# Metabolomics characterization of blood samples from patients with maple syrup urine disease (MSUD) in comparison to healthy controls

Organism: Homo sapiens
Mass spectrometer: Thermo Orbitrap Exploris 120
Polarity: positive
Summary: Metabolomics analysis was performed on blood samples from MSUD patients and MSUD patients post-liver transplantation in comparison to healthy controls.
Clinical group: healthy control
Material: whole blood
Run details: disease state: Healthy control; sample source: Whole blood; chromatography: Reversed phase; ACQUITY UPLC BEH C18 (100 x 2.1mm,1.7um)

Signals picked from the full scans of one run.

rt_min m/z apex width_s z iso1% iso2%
1.83 478.311 5.2e5 2 2 46 -
1.83 449.251 4.5e5 9 - - -
1.83 253.180 2.8e5 13 - - -
1.83 453.188 2.5e5 14 - - -
1.83 325.321 2.3e5 2 - - -
1.83 470.312 2.1e5 15 - - -
1.83 323.222 1.9e5 5 - - -
1.83 337.201 1.7e5 6 - - -
1.83 427.267 9.6e5 7 1 23 -
1.83 330.337 5.6e5 3 - - -
1.83 99.014 4.0e5 6 - - -
1.83 225.149 3.9e5 14 - - -
1.83 223.169 3.3e5 11 - - -
1.83 435.214 3.1e5 10 - - -
1.83 493.276 2.5e5 6 - - -
1.84 534.283 1.7e6 7 1 30 -
1.84 416.264 1.0e6 7 - - -
1.84 421.220 8.0e5 10 - - -
1.84 405.285 6.1e5 5 - - -
1.84 450.358 4.7e5 3 - - -
1.84 384.238 4.3e5 10 - - -
1.84 576.330 4.2e5 8 - - -
1.84 443.240 4.1e5 5 - - -
1.84 451.267 4.1e5 6 - - -
1.84 467.241 3.9e5 6 - - -
1.84 322.186 3.3e5 4 - - -
1.84 412.342 3.3e5 4 - - -
1.84 374.290 3.1e5 8 - - -
1.84 233.117 2.8e5 11 - - -
1.84 423.288 2.8e5 4 - - -
1.84 277.128 2.6e5 3 - - -
1.84 281.295 2.6e5 2 - - -
1.84 299.110 2.4e5 3 - - -
1.84 448.306 2.3e5 6 - - -
1.84 342.227 2.0e5 8 - - -
1.84 332.331 1.3e6 3 - - -
1.84 537.338 6.8e5 7 - - -
1.84 229.199 6.7e5 4 - - -
1.84 516.272 4.9e5 4 1 36 -
1.84 363.253 4.9e5 8 - - -
1.84 344.243 4.6e5 11 - - -
1.84 269.175 3.6e5 12 - - -
1.84 381.263 2.9e5 7 - - -
1.84 518.323 2.0e5 3 - - -
1.84 271.190 1.8e5 3 - - -
1.85 119.014 4.6e5 16 - - -
1.85 219.138 2.8e5 11 - - -
1.85 542.288 2.3e5 5 - - -
1.85 193.159 2.1e5 3 - - -
1.85 558.318 2.0e5 3 - - -
1.85 298.347 6.8e5 3 - - -
1.85 444.296 6.4e5 9 1 29 -
1.85 250.178 4.0e5 4 - - -
1.85 273.254 2.8e5 3 - - -
1.85 183.138 2.7e5 14 - - -
1.85 369.263 2.4e5 12 - - -
1.85 417.268 2.1e5 5 - - -
1.85 277.180 2.1e5 8 - - -
1.86 526.314 8.4e5 13 - - -
1.86 452.374 6.4e5 3 - - -
1.86 109.522 4.6e5 17 - - -
1.86 251.164 4.5e5 15 - - -
1.86 550.233 4.3e5 4 - - -
1.86 409.258 3.4e5 12 - - -
1.86 233.154 3.3e5 15 - - -
1.86 211.169 3.2e5 7 - - -
1.86 353.353 2.7e5 2 - - -
1.86 98.014 2.7e5 12 - - -
1.86 414.249 2.4e5 9 - - -
1.86 411.274 2.3e5 6 - - -
1.86 266.152 2.2e5 4 - - -
1.86 541.829 1.6e5 2 - - -
1.86 534.319 1.4e6 5 - - -
1.86 500.277 9.7e5 7 1 32 -
1.86 194.081 9.6e5 4 - - -
1.86 492.272 8.4e5 5 - - -
1.86 99.014 7.2e5 7 - - -
1.86 372.274 7.0e5 12 - - -
1.86 562.314 6.4e5 7 1 34 -
1.86 279.093 6.1e5 4 - - -
1.86 272.258 4.1e5 3 - - -
1.86 333.334 3.0e5 3 - - -
1.86 189.087 2.3e5 12 - - -
1.86 345.242 2.2e5 5 - - -
1.86 261.110 1.8e5 2 - - -
1.86 102.034 1.8e5 4 - - -
1.87 402.358 7.8e5 3 1 28 -
1.87 488.277 2.4e5 4 - - -
1.87 519.291 2.0e5 6 - - -
1.87 460.282 1.8e5 2 - - -
1.87 339.217 1.7e5 7 - - -
1.87 300.217 1.6e5 4 - - -
1.87 432.311 1.2e6 4 1 36 -
1.87 414.300 5.1e5 4 1 37 -
1.87 90.507 4.6e5 6 - - -
1.87 479.247 3.9e5 4 2 54 -
1.87 560.335 3.8e5 8 - - -
1.87 372.347 2.2e5 2 - - -
1.88 478.293 1.2e6 5 1 27 -
1.88 535.323 4.2e5 5 - - -
1.88 221.117 3.9e5 14 - - -
1.88 403.288 3.5e5 5 - - -
1.88 156.991 2.9e5 14 - - -
1.88 440.374 2.8e5 2 - - -
1.88 329.232 2.5e5 9 - - -
1.88 384.231 2.3e5 3 - - -
1.88 561.305 2.3e5 12 - - -
1.88 265.180 2.2e5 5 - - -
1.88 453.377 2.1e5 2 - - -
1.88 435.178 2.1e5 6 - - -
1.88 556.315 2.0e5 4 - - -
1.88 538.351 1.6e6 4 1 33 -
1.88 293.211 1.3e6 9 1 19 -
1.88 454.389 1.1e6 3 1 32 -
1.88 111.522 5.2e5 6 - - -
1.88 329.211 3.4e5 5 - - -
1.88 470.242 3.3e5 4 - - -
1.88 213.600 2.9e5 7 - - -
1.88 406.258 2.7e5 4 - - -
1.88 112.520 2.7e5 10 - - -
1.88 463.232 2.3e5 6 - - -
1.88 569.824 2.2e5 8 - - -
1.88 266.610 2.2e5 4 - - -
1.88 346.222 2.1e5 3 - - -
1.88 267.195 1.9e5 10 - - -
1.88 522.265 1.7e5 3 - - -
1.88 155.994 1.7e5 4 - - -
1.88 358.368 1.7e6 3 1 20 27
1.88 367.248 1.2e6 7 1 24 15
1.88 430.389 1.1e6 2 1 28 -
1.88 378.241 5.2e5 4 - - -
1.88 362.290 5.2e5 4 - - -
1.88 195.993 4.4e5 21 - - -
1.88 131.974 3.7e5 16 - - -
1.88 568.315 3.3e5 7 2 56 -
1.88 445.199 3.0e5 6 - - -
1.88 272.128 2.8e5 4 - - -
1.88 429.225 2.7e5 8 - - -
1.88 283.190 2.6e5 11 - - -
1.88 192.138 2.3e5 4 - - -
1.88 151.075 2.1e5 4 - - -
1.88 404.300 1.9e5 4 - - -
1.88 526.294 1.7e5 3 - - -
1.89 312.362 8.2e5 2 - - -
1.89 314.342 6.1e5 3 - - -
1.89 309.242 3.9e5 4 - - -
1.89 392.243 3.7e5 6 - - -
1.89 365.172 3.6e5 6 - - -
1.89 465.225 3.3e5 8 - - -
1.89 575.369 2.7e5 7 - - -
1.89 513.260 2.4e5 5 - - -
1.89 385.168 2.2e5 4 - - -
1.89 297.206 1.8e5 7 - - -
1.89 375.214 1.6e6 5 1 23 -
1.89 353.231 1.5e6 12 - - -
1.89 402.285 1.4e6 6 - - -
1.89 389.172 1.1e6 8 1 22 -
1.89 326.378 1.0e6 2 1 26 -
1.89 430.316 9.6e5 9 1 29 -
1.89 368.243 9.5e5 8 1 19 -
1.89 430.380 7.8e5 2 - - -
1.89 369.204 5.5e5 4 - - -
1.89 454.316 3.6e5 10 - - -
1.89 496.340 3.3e5 16 - - -
1.89 399.293 2.5e5 8 - - -
1.89 846.549 2.1e5 1 - - -
1.89 425.230 2.0e5 3 - - -
1.89 492.255 1.7e5 2 - - -
1.89 341.232 1.6e5 3 - - -
1.90 391.188 1.6e6 4 1 22 -
1.90 423.214 1.6e6 5 - - -
1.90 396.274 7.7e5 10 1 30 -
1.90 518.288 6.0e5 7 - - -
1.90 297.242 5.2e5 10 - - -
1.90 546.320 4.0e5 6 - - -
1.90 544.303 3.8e5 5 - - -
1.90 424.269 3.4e5 8 - - -
1.90 464.314 2.3e5 5 - - -
1.90 332.230 2.1e5 11 - - -
1.90 506.252 2.0e5 4 - - -
1.90 279.232 6.2e5 9 1 29 -
1.90 480.309 5.4e5 7 - - -
1.90 431.240 4.8e5 9 - - -
1.90 482.324 4.0e5 7 - - -
1.90 457.234 3.9e5 3 2 46 -
1.90 574.867 3.2e5 9 - - -
1.90 191.143 1.9e5 2 - - -
1.90 240.606 1.8e5 4 - - -
1.90 553.310 1.7e5 9 - - -
1.91 524.371 1.6e6 11 1 28 -
1.91 330.264 1.4e6 5 1 20 -
1.91 371.327 1.1e6 3 1 25 -
1.91 398.290 9.0e5 9 - - -
1.91 464.242 8.4e5 3 2 47 -
1.91 371.262 4.4e5 5 - - -
1.91 447.214 4.0e5 11 - - -
1.91 413.172 3.8e5 5 - - -
1.91 403.209 3.5e5 8 - - -
1.91 393.204 3.5e5 8 - - -
1.91 388.394 3.4e5 2 - - -
1.91 420.274 3.1e5 8 - - -
1.91 397.199 3.1e5 13 - - -
1.91 297.133 3.0e5 5 - - -
1.91 400.306 2.9e5 14 - - -
1.91 90.008 2.5e5 9 - - -
1.91 383.219 2.0e5 4 - - -
1.91 401.230 1.8e5 8 - - -
1.91 435.272 1.7e5 8 - - -
1.91 494.288 1.3e6 6 1 25 -
1.91 269.128 8.0e5 9 - - -
1.91 462.298 6.5e5 5 1 25 -
1.91 426.285 6.3e5 11 - - -
1.91 419.183 4.2e5 8 - - -
1.91 830.555 3.9e5 3 1 50 -
1.91 424.218 3.7e5 5 - - -
1.91 360.274 3.4e5 4 - - -
1.91 327.008 3.4e5 4 - - -
1.91 329.005 3.2e5 3 - - -
1.91 569.322 3.1e5 11 1 52 -
1.91 442.316 1.8e5 11 - - -
1.91 417.204 1.7e5 3 - - -
1.92 456.405 4.9e5 2 1 35 -
1.92 431.206 2.7e5 4 - - -
1.92 356.243 2.0e5 4 - - -
1.92 261.185 1.8e5 9 - - -
1.92 390.321 1.7e5 3 - - -
1.92 235.133 1.2e6 4 1 16 -
1.92 177.127 2.2e5 10 - - -
1.92 832.571 1.8e5 2 - - -
1.92 314.241 1.6e5 3 - - -
1.93 340.394 6.4e5 2 - - -
1.93 541.328 4.5e5 10 - - -
1.93 311.185 3.6e5 5 - - -
1.93 313.216 2.1e5 6 - - -
1.93 288.151 1.8e5 4 - - -
1.93 520.304 1.7e5 3 - - -
1.93 472.327 1.6e5 10 - - -
1.93 790.560 1.4e6 3 1 51 16
1.93 394.259 4.1e5 8 - - -
1.93 582.330 3.2e5 11 2 60 -
1.93 197.165 2.3e5 5 - - -
1.93 111.522 4.0e5 2 - - -
1.93 262.086 3.8e5 4 - - -
1.93 234.666 3.6e5 4 - - -
1.93 393.263 2.3e5 14 - - -
1.93 410.178 1.9e5 2 - - -
1.93 282.600 1.7e5 4 - - -
1.94 432.250 1.7e6 5 1 36 -
1.94 277.216 1.1e6 13 1 20 -
1.94 425.149 8.2e5 5 - - -
1.94 358.295 5.9e5 10 1 34 -
1.94 814.561 4.9e5 3 1 53 -
1.94 328.248 3.1e5 9 - - -
1.94 399.214 2.8e5 13 - - -
1.94 563.336 2.6e5 9 - - -
1.94 846.442 1.9e5 4 - - -
1.94 300.253 1.8e5 8 - - -
1.94 404.220 8.5e5 4 - - -
1.94 313.237 8.1e5 11 - - -
1.94 549.320 3.2e5 6 - - -
1.94 540.320 2.7e5 5 - - -
1.95 351.193 1.0e6 6 1 24 -
1.95 295.190 4.6e5 4 - - -
1.95 528.308 2.8e5 6 - - -
1.95 201.185 2.5e5 3 - - -
1.95 256.227 2.4e5 4 - - -
1.95 255.195 2.0e5 6 - - -
1.95 556.314 1.8e5 2 - - -
1.95 485.265 1.8e5 3 - - -
1.95 540.249 1.7e5 4 - - -
1.95 398.254 2.9e5 13 - - -
1.95 408.183 2.8e5 5 - - -
1.95 522.355 2.7e5 6 - - -
1.95 426.153 1.8e5 4 - - -
1.95 155.993 1.8e5 2 - - -
1.95 444.332 1.6e5 9 - - -
1.96 548.317 1.6e6 8 - - -
1.96 179.107 1.1e6 4 - - -
1.96 425.447 4.3e5 2 - - -
1.96 816.576 3.9e5 4 1 59 -
1.96 561.325 3.8e5 10 - - -
1.96 328.285 3.0e5 4 - - -
1.96 119.086 2.0e5 2 - - -
1.96 463.164 1.9e5 3 - - -
1.96 584.309 1.8e5 5 - - -
1.96 562.333 1.0e6 10 - - -
1.96 541.830 2.6e5 8 - - -
1.96 323.222 2.2e5 11 - - -
1.96 560.318 2.1e5 6 - - -
1.96 568.817 1.9e5 6 - - -
1.97 255.582 7.4e5 6 2 33 -
1.97 409.175 6.7e5 4 - - -
1.97 818.592 6.7e5 3 1 57 -
1.97 235.069 5.0e5 6 2 31 -
1.97 867.372 4.6e5 4 1 57 -
1.97 473.265 1.1e6 6 1 33 -
1.97 548.819 9.0e5 9 - - -
1.97 281.138 5.5e5 6 - - -
1.97 458.254 4.7e5 5 - - -
1.97 542.324 3.5e5 4 1 44 -
1.97 276.095 3.1e5 5 - - -
1.97 434.245 2.8e5 5 - - -
1.97 329.150 2.4e5 10 - - -
1.97 135.081 2.3e5 9 - - -
1.97 376.248 2.1e5 10 - - -
1.97 217.122 2.1e5 8 - - -
1.97 488.301 2.1e5 5 - - -
1.97 397.177 2.1e5 8 - - -
1.97 515.136 1.8e5 6 - - -
1.97 216.103 1.7e5 5 - - -
1.97 351.253 7.6e5 10 1 28 -
1.97 456.332 3.8e5 9 - - -
1.97 842.591 3.8e5 2 1 41 -
1.97 422.290 3.2e5 9 - - -
1.97 851.398 2.7e5 4 1 45 -
1.97 749.424 2.7e5 4 1 45 -
1.97 313.163 1.9e5 3 - - -
1.97 295.117 1.7e5 5 - - -
1.97 204.595 1.6e5 4 - - -
1.97 800.581 1.6e5 3 - - -
1.98 391.246 6.7e5 12 - - -
1.98 562.835 6.5e5 10 - - -
1.98 191.143 4.6e5 4 - - -
1.98 99.014 4.5e5 3 - - -
1.98 736.384 3.7e5 3 - - -
1.98 456.169 3.1e5 5 - - -
1.98 404.279 2.6e5 8 - - -
1.98 426.322 2.0e5 7 - - -
1.98 373.295 1.8e5 4 - - -
1.98 321.242 1.7e5 11 - - -
1.99 538.483 3.2e5 2 - - -
1.99 403.245 3.0e5 4 - - -
1.99 413.288 2.8e5 4 - - -
1.99 419.219 2.5e5 8 - - -
1.99 375.253 2.4e5 13 - - -
1.99 383.219 1.7e5 6 - - -
1.99 512.468 5.3e5 2 1 35 -
1.99 375.193 4.7e5 5 1 23 -
1.99 352.248 3.7e5 7 - - -
1.99 718.374 1.9e5 3 - - -
1.99 345.242 1.7e5 6 - - -
2.00 386.290 9.6e5 7 1 23 -
2.00 312.159 8.6e5 5 - - -
2.00 380.279 5.9e5 8 1 28 -
2.00 518.324 5.6e5 4 1 30 -
2.00 449.230 3.4e5 11 - - -
2.00 358.259 3.2e5 12 - - -
2.00 561.827 2.1e5 9 - - -
2.00 737.388 1.7e5 3 - - -
2.00 264.269 1.7e5 4 - - -
2.00 333.242 6.6e5 6 - - -
2.00 426.262 5.4e5 3 - - -
2.00 373.178 5.2e5 7 1 25 -
2.00 354.264 4.6e5 8 1 23 -
2.00 356.280 4.1e5 8 - - -
2.00 379.188 2.6e5 5 - - -
2.00 506.264 2.4e5 5 - - -
2.00 314.269 2.0e5 9 - - -
2.00 342.264 1.9e5 10 - - -
2.01 282.910 4.2e5 14 - - -
2.01 315.232 3.7e5 7 - - -
2.01 282.131 3.0e5 3 - - -
2.01 167.070 5.4e5 4 - - -
2.01 490.291 2.7e5 4 1 34 -
2.01 378.264 2.2e5 8 - - -
2.02 388.306 3.2e5 11 - - -
2.02 301.216 6.0e5 14 - - -
2.02 325.237 5.4e5 5 1 21 -
2.02 399.358 4.1e5 3 - - -
2.02 382.295 3.7e5 9 - - -
2.02 307.227 3.7e5 7 - - -
2.02 369.182 3.0e5 4 - - -
2.02 349.178 2.6e5 7 - - -
2.02 172.956 2.2e5 13 - - -
2.02 414.321 7.8e5 8 - - -
2.02 118.528 4.8e5 16 - - -
2.02 370.295 4.3e5 5 1 26 -
2.02 450.217 3.5e5 3 - - -
2.02 386.209 3.1e5 4 - - -
2.02 413.230 2.4e5 8 - - -
2.02 406.748 2.4e5 8 - - -
2.02 311.633 2.1e5 2 - - -
2.02 424.306 1.9e5 9 - - -
2.02 265.180 1.8e5 4 - - -
2.02 277.180 1.8e5 4 - - -
2.02 155.992 1.6e5 4 - - -
2.03 109.023 1.5e6 17 - - -
2.03 568.340 1.3e6 4 1 32 -
2.03 331.227 9.3e5 4 - - -
2.03 414.240 7.8e5 4 1 43 -
2.03 371.219 3.8e5 4 - - -
2.03 88.509 2.8e5 17 - - -
2.03 120.015 2.0e5 10 - - -
2.03 406.295 1.9e5 5 - - -
2.03 411.294 1.8e5 9 - - -
2.03 223.988 9.9e5 17 - - -
2.03 394.295 6.0e5 4 1 25 -
2.03 130.522 4.7e5 16 - - -
2.03 387.214 4.2e5 9 - - -
2.03 183.988 3.2e5 11 - - -
